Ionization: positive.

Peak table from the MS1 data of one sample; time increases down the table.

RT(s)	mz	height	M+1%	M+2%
820	117.961	1.4e1	-	-
821	113.018	3.0e1	-	-
821	505.266	1.9e1	-	-
821	483.283	1.8e1	-	-
822	125.969	7.1e0	-	-
822	158.003	6.1e0	-	-
822	145.960	2.7e1	-	-
822	100.015	1.5e1	-	-
822	509.296	9.1e0	-	-
823	113.968	2.6e1	-	-
823	158.967	2.3e1	-	-
823	256.918	1.1e1	-	-
823	112.553	4.1e0	-	-
823	141.962	3.0e1	-	-
823	142.994	2.5e1	-	-
824	223.988	2.1e1	-	-
825	101.073	1.8e1	-	-
825	151.985	6.1e0	-	-
825	154.976	2.1e1	-	-
825	145.962	1.8e1	-	-
825	282.913	1.5e1	-	-
825	178.989	8.1e0	-	-
825	125.965	7.1e0	-	-
825	839.563	5.1e0	-	-
826	245.884	2.4e1	-	-
827	186.979	3.7e1	-	-
827	110.023	2.5e1	-	-
827	101.966	6.8e0	-	-
827	113.963	1.9e1	-	-
827	110.522	6.9e0	-	-
829	112.964	6.7e0	-	-
829	113.519	6.1e0	-	-
829	130.964	4.1e0	-	-
829	729.556	3.0e0	-	-
830	145.958	2.3e1	-	-
830	117.962	1.4e1	-	-
830	161.971	7.1e0	-	-
830	729.556	3.0e0	-	-
831	804.579	7.1e0	-	-
831	102.510	6.1e0	-	-
831	167.991	6.1e0	-	-
831	158.002	6.1e0	-	-
831	246.894	6.3e0	-	-
831	109.523	5.1e0	-	-
832	196.009	8.1e0	-	-
832	241.890	3.2e1	-	-
832	142.986	1.6e1	-	-
832	615.521	4.1e0	-	-
833	140.957	9.6e0	-	-
833	422.380	9.1e0	-	-
833	223.993	2.9e1	-	-
833	751.534	1.1e1	-	-
833	101.013	1.1e1	-	-
833	244.890	1.0e1	-	-
833	295.903	6.1e0	-	-
833	483.260	4.1e0	-	-
834	101.512	1.4e1	-	-
834	408.373	1.0e1	-	-
834	159.959	6.1e0	-	-
834	101.960	6.1e0	-	-
834	341.279	3.0e0	-	-
834	114.015	8.8e0	-	-
834	161.985	5.1e0	-	-
834	102.086	3.0e0	-	-
834	174.961	3.0e0	-	-
835	245.884	2.2e1	-	-
835	614.502	8.1e0	-	-
836	100.963	1.3e1	-	-
836	658.510	9.1e0	-	-
836	112.966	6.1e0	-	-
836	165.988	1.9e1	-	-
836	639.190	7.0e0	-	-
836	126.974	5.1e0	-	-
837	112.084	6.1e0	-	-
837	154.975	1.6e1	-	-
837	117.966	1.3e1	-	-
837	293.878	4.1e0	-	-
838	113.967	2.7e1	-	-
838	145.961	2.6e1	-	-
838	466.438	8.1e0	-	-
838	158.968	2.6e1	-	-
838	142.990	1.6e1	-	-
838	751.518	1.5e1	-	-
838	149.991	4.1e0	-	-
839	115.968	3.0e1	-	-
839	178.993	9.1e0	-	-
839	566.571	4.1e0	-	-
839	408.365	3.0e0	-	-
840	113.018	3.8e1	-	-
840	188.987	6.1e0	-	-
840	839.548	5.1e0	-	-
840	141.960	3.0e1	-	-
840	438.426	5.1e0	-	-
841	284.919	2.2e1	-	-
841	102.133	1.0e1	-	-
841	487.364	1.1e1	-	-
842	245.880	2.6e1	-	-
842	110.521	4.9e0	-	-
842	306.897	5.2e0	-	-
843	144.983	1.7e1	-	-
843	487.354	1.5e1	-	-
843	125.969	6.1e0	-	-
843	417.250	5.1e0	-	-
844	100.012	2.0e1	-	-
844	112.094	3.0e0	-	-
845	101.510	1.6e1	-	-
845	112.972	7.1e0	-	-
845	245.890	2.4e1	-	-
846	113.966	2.2e1	-	-
846	408.374	9.1e0	-	-
847	110.019	2.8e1	-	-
848	245.883	2.9e1	-	-
848	137.963	1.0e1	-	-
848	291.895	9.1e0	-	-
848	183.972	8.1e0	-	-
848	142.995	2.1e1	-	-
848	506.261	9.1e0	-	-
848	606.600	6.1e0	-	-
849	541.194	1.9e1	-	-
849	165.989	2.4e1	-	-
850	188.985	5.1e0	-	-
850	137.969	1.1e1	-	-
850	101.971	6.1e0	-	-
851	640.164	8.1e0	-	-
851	128.957	8.1e0	-	-
851	312.258	7.1e0	-	-
851	504.457	6.1e0	-	-
851	111.871	4.1e0	-	-
851	150.001	3.0e0	-	-
851	279.238	1.3e1	-	-
851	182.187	6.1e0	-	-
852	452.421	1.3e1	-	-
852	100.968	6.1e0	-	-
852	112.967	7.1e0	-	-
852	641.128	5.1e0	-	-
853	466.273	3.5e1	-	-
853	295.897	8.1e0	-	-
853	466.436	1.1e1	-	-
853	570.463	1.0e1	-	-
854	141.988	3.6e1	-	-
854	284.912	2.3e1	-	-
854	165.996	1.6e1	-	-
854	483.277	1.5e1	-	-
854	182.195	6.3e0	-	-
854	300.974	5.1e0	-	-
855	153.974	9.1e0	-	-
855	109.517	6.1e0	-	-
855	271.600	4.1e0	-	-
855	290.611	1.6e1	-	-
855	664.689	5.2e0	-	-
856	102.133	1.2e1	-	-
856	256.927	1.1e1	-	-
856	270.097	3.4e1	-	-
856	145.957	2.8e1	-	-
857	158.966	2.0e1	-	-
857	541.196	1.9e1	-	-
857	610.639	6.1e0	-	-
857	449.275	8.1e0	-	-
857	102.092	6.1e0	-	-
858	540.201	1.2e1	-	-
858	575.408	8.1e0	-	-
858	113.521	7.0e0	-	-
858	284.920	2.9e1	-	-
858	100.014	2.3e1	-	-
858	142.993	2.0e1	-	-
858	639.149	1.4e1	-	-
858	247.883	8.1e0	-	-
858	149.026	7.3e0	-	-
859	101.012	1.5e1	-	-
859	562.542	6.1e0	-	-
859	165.991	2.0e1	-	-
859	536.183	9.1e0	-	-
859	512.520	4.1e0	-	-
859	683.135	4.1e0	-	-
860	536.534	7.1e0	-	-
860	112.119	6.6e0	-	-
860	274.866	8.1e0	-	-
860	124.961	5.1e0	-	-
861	286.912	1.5e1	-	-
861	270.599	8.1e0	-	-
861	550.528	6.1e0	-	-
861	195.994	4.1e0	-	-
861	484.276	4.1e0	-	-
862	223.994	3.2e1	22	-
862	302.986	1.4e1	-	-
862	125.973	1.2e1	-	-
862	355.286	8.1e0	-	-
862	185.998	6.1e0	-	-
862	144.985	2.0e1	-	-
862	271.093	1.5e1	-	-
862	114.016	1.2e1	-	-
862	102.129	1.0e1	-	-
862	100.960	8.2e0	-	-
863	101.008	1.0e1	-	-
863	438.365	6.1e0	-	-
863	448.266	2.7e1	-	-
863	470.447	5.4e0	-	-
864	141.989	3.3e1	-	-
864	685.128	7.1e0	-	-
864	138.981	1.2e1	-	-
864	110.515	7.1e0	-	-
864	464.436	7.1e0	-	-
865	100.015	1.6e1	-	-
865	113.971	1.3e1	-	-
865	580.208	8.1e0	-	-
865	291.114	6.1e0	-	-
865	117.955	8.0e0	-	-
865	609.614	4.5e0	-	-
865	456.464	4.1e0	-	-
866	466.262	2.8e1	-	-
866	505.254	2.4e1	-	-
866	663.490	1.0e1	-	-
866	291.905	9.1e0	-	-
866	504.456	7.3e0	-	-
867	271.602	7.2e0	-	-
867	114.075	3.0e0	-	-
867	178.997	7.1e0	-	-
868	145.961	2.4e1	-	-
868	158.967	2.1e1	-	-
868	100.011	1.9e1	-	-
868	188.979	1.1e1	-	-
868	483.276	1.3e1	-	-
868	149.027	8.1e0	-	-
869	110.021	2.3e1	-	-
869	284.919	3.3e1	-	-
870	541.205	2.4e1	-	-
870	467.279	1.7e1	-	-
870	144.986	1.9e1	-	-
871	506.465	1.0e1	-	-
871	443.350	1.0e1	-	-
871	648.651	7.1e0	-	-
871	620.584	5.1e0	-	-
871	140.468	4.1e0	-	-
872	313.278	3.4e1	-	-
872	540.207	1.6e1	-	-
872	101.013	1.1e1	-	-
872	506.274	1.1e1	-	-
872	532.511	6.1e0	-	-
872	112.522	3.8e1	-	-
872	183.995	7.1e0	-	-
872	630.603	6.1e0	-	-
872	469.473	4.1e0	-	-
873	539.187	2.8e1	-	-
873	100.013	1.9e1	-	-
873	101.506	1.1e1	-	-
873	433.231	7.9e0	-	-
873	160.980	7.1e0	-	-
873	622.647	5.1e0	-	-
873	672.517	4.1e0	-	-
873	113.017	3.1e1	-	-
873	101.073	2.5e1	-	-
873	508.495	7.1e0	-	-
873	113.521	6.1e0	-	-
874	115.969	2.6e1	-	-
874	271.102	1.6e1	-	-
874	102.130	1.3e1	-	-
874	552.570	8.1e0	-	-
874	111.731	4.1e0	-	-
875	256.271	2.9e1	-	-
875	113.019	2.8e1	-	-
875	302.975	1.2e1	-	-
875	610.626	5.1e0	-	-
876	715.191	6.9e0	-	-
876	160.989	8.1e0	-	-
876	666.678	4.1e0	-	-
876	598.492	4.1e0	-	-
877	551.526	7.1e0	-	-
877	480.458	1.2e1	-	-
877	566.559	8.6e0	-	-
877	112.134	3.0e0	-	-
878	505.268	3.3e1	-	-
878	290.613	1.4e1	-	-
878	641.117	8.1e0	-	-
878	241.892	2.8e1	-	-
878	114.017	9.7e0	-	-
878	534.496	9.1e0	-	-
878	113.517	6.1e0	-	-
878	291.616	6.1e0	-	-
879	245.888	2.9e1	-	-
879	654.332	2.2e1	-	-
879	112.115	6.1e0	-	-
879	646.646	5.1e0	-	-
879	664.673	7.1e0	-	-
879	659.661	3.0e0	-	-
880	137.968	1.1e1	-	-
880	156.994	1.1e1	-	-
880	454.455	9.1e0	-	-
880	510.503	7.7e0	-	-
881	570.454	8.1e0	-	-
881	659.297	1.7e1	-	-
882	639.164	1.3e1	-	-
882	113.971	1.2e1	-	-
882	569.600	8.1e0	-	-
882	117.960	7.1e0	-	-
882	100.961	6.2e0	-	-
882	311.262	3.1e1	-	-
882	541.195	1.9e1	-	-
882	144.983	1.7e1	-	-
882	452.409	1.2e1	-	-
882	619.468	8.1e0	-	-
882	246.882	8.1e0	-	-
883	101.010	1.1e1	-	-
883	285.912	1.0e1	-	-
883	270.103	2.5e1	-	-
883	165.994	1.7e1	-	-
883	522.535	7.1e0	-	-
884	596.629	6.1e0	-	-
884	245.882	3.3e1	-	-
884	539.201	3.3e1	-	-
884	576.566	1.6e1	-	-
884	520.489	9.1e0	-	-
884	291.605	5.1e0	-	-
884	147.957	4.1e0	-	-
885	117.956	1.6e1	-	-
885	526.456	1.2e1	-	-
885	582.612	1.2e1	-	-
885	592.598	1.1e1	-	-
885	622.632	9.1e0	-	-
885	453.788	1.1e1	-	-
885	113.964	1.1e1	-	-
885	558.508	8.1e0	-	-
885	715.212	6.1e0	-	-
885	502.439	4.5e0	-	-
886	109.519	6.1e0	-	-
886	271.100	1.6e1	-	-
886	154.973	6.1e0	-	-
887	505.257	3.2e1	-	-
887	663.456	6.1e0	-	-
887	186.980	3.8e1	-	-
887	270.603	4.1e0	-	-
888	125.974	8.1e0	-	-
888	539.539	4.1e0	-	-
888	472.489	3.0e0	-	-
888	114.019	1.1e1	-	-
888	112.967	3.0e0	-	-
889	588.552	5.1e0	-	-
889	639.122	1.2e1	-	-
889	630.609	8.1e0	-	-
890	165.991	1.9e1	-	-
890	672.653	1.0e1	-	-
890	282.915	9.1e0	-	-
890	636.642	7.1e0	-	-
890	647.633	4.1e0	-	-
890	554.574	1.6e1	-	-
890	548.521	1.5e1	-	-
891	284.913	3.7e1	-	-
891	541.202	2.6e1	-	-
891	448.252	1.7e1	-	-
891	508.483	1.4e1	-	-
891	543.212	8.9e0	-	-
891	102.129	1.8e1	-	-
891	494.464	1.0e1	-	-
891	606.596	7.2e0	-	-
892	636.663	1.2e1	-	-
892	550.538	1.3e1	-	-
892	113.969	9.1e0	-	-
893	443.338	5.1e0	-	-
893	505.267	2.7e1	-	-
893	110.023	1.9e1	-	-
893	574.541	1.1e1	-	-
893	111.918	5.8e0	-	-
894	520.489	1.4e1	-	-
895	554.559	1.9e1	-	-
895	630.597	1.0e1	-	-
895	124.966	6.1e0	-	-
895	449.263	4.1e0	-	-
896	526.524	2.1e1	-	-
896	552.547	1.7e1	-	-
896	137.969	1.6e1	-	-
896	101.010	1.6e1	-	-
896	102.128	1.5e1	-	-
896	482.485	1.4e1	-	-
896	142.991	3.3e1	-	-
897	144.986	3.3e1	-	-
897	480.468	1.0e1	-	-
897	304.895	5.1e0	-	-
897	534.505	1.4e1	-	-
897	109.523	5.1e0	-	-
898	578.201	7.4e0	-	-
898	467.271	9.1e0	-	-
898	182.188	7.1e0	-	-
898	112.092	6.1e0	-	-
899	510.514	1.5e1	-	-
899	338.344	1.1e1	-	-
899	102.506	8.1e0	-	-
899	241.889	3.6e1	-	-
899	580.585	1.6e1	-	-
899	639.148	1.1e1	-	-
899	662.647	8.1e0	-	-
900	541.209	1.9e1	-	-
900	100.958	1.7e1	-	-
900	451.798	7.1e0	-	-
900	156.990	1.7e1	-	-
900	338.349	1.6e1	-	-
901	510.502	2.5e1	-	-
901	524.516	1.9e1	-	-
901	594.617	1.6e1	-	-
901	112.968	1.5e1	-	-
901	103.964	1.2e1	-	-
901	512.543	1.2e1	-	-
